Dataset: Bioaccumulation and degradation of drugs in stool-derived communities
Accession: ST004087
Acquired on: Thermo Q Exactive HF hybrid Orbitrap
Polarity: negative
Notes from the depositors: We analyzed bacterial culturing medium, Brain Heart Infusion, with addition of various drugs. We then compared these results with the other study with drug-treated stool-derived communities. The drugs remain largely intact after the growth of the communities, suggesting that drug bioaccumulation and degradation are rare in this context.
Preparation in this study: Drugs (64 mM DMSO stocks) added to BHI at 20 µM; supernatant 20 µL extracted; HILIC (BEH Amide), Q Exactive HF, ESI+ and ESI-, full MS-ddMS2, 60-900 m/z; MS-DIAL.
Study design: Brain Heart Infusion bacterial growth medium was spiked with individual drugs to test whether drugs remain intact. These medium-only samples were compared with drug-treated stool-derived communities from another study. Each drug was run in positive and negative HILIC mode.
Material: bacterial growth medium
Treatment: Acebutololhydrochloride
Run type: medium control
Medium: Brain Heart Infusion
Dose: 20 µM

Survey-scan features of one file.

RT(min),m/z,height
2.17,552.268,2.4e5
2.17,579.352,2.0e5
2.17,383.194,1.8e5
2.18,197.066,4.0e5
2.18,219.089,2.6e5
2.18,396.172,2.3e5
2.18,438.281,2.2e5
2.18,885.474,1.4e5
2.19,193.815,8.9e5
2.19,151.061,5.2e5
2.19,215.868,4.0e5
2.19,228.088,3.5e5
2.19,412.173,2.9e5
2.19,330.167,2.9e5
2.19,397.246,2.4e5
2.19,261.813,2.2e5
2.19,315.156,2.0e5
2.19,419.171,1.9e5
2.20,376.152,1.4e6
2.20,209.834,5.7e5
2.20,256.822,4.8e5
2.20,486.203,4.6e5
2.20,258.819,3.5e5
2.20,205.073,3.1e5
2.20,151.039,2.7e5
2.20,401.204,2.3e5
2.20,180.066,9.0e5
2.20,162.878,8.2e5
2.20,116.071,7.4e5
2.20,227.049,7.4e5
2.20,545.283,7.4e5
2.20,259.049,7.2e5
2.20,92.927,5.9e5
2.20,94.924,5.7e5
2.20,360.134,5.3e5
2.20,426.236,4.5e5
2.20,221.024,4.4e5
2.20,98.798,4.3e5
2.20,292.096,3.5e5
2.20,302.162,3.4e5
2.20,254.016,3.3e5
2.20,98.800,3.3e5
2.20,473.254,3.2e5
2.20,382.193,3.1e5
2.20,133.015,3.0e5
2.20,174.839,3.0e5
2.20,353.147,3.0e5
2.20,192.033,2.9e5
2.20,221.903,2.8e5
2.20,201.088,2.4e5
2.20,505.194,2.4e5
2.20,301.141,2.4e5
2.20,413.205,2.3e5
2.20,411.261,2.0e5
2.20,394.159,1.8e5
2.20,348.193,1.8e5
2.20,454.231,1.5e5
2.21,356.129,1.5e6
2.21,256.119,1.5e6
2.21,162.800,1.4e6
2.21,350.185,1.3e6
2.21,392.106,1.2e6
2.21,427.220,1.1e6
2.21,177.040,1.1e6
2.21,463.197,1.1e6
2.21,380.196,8.8e5
2.21,127.025,7.7e5
2.21,592.292,7.3e5
2.21,338.128,7.2e5
2.21,230.115,7.0e5
2.21,197.012,6.9e5
2.21,338.139,6.4e5
2.21,324.157,6.4e5
2.21,266.091,5.9e5
2.21,344.219,5.4e5
2.21,300.157,4.9e5
2.21,374.115,4.7e5
2.21,162.830,4.6e5
2.21,116.017,4.6e5
2.21,602.332,4.6e5
2.21,234.044,4.6e5
2.21,469.231,4.1e5
2.21,230.067,3.8e5
2.21,272.125,3.7e5
2.21,285.146,3.6e5
2.21,594.289,3.5e5
2.21,230.153,3.5e5
2.21,320.125,3.3e5
2.21,483.246,3.2e5
2.21,301.070,3.0e5
2.21,359.146,2.9e5
2.21,268.089,2.7e5
2.21,289.141,2.6e5
2.21,333.131,2.5e5
2.21,172.842,2.5e5
2.21,285.076,2.4e5
2.21,491.214,2.4e5
2.21,407.207,2.3e5
2.21,371.230,2.2e5
2.21,162.825,2.1e5
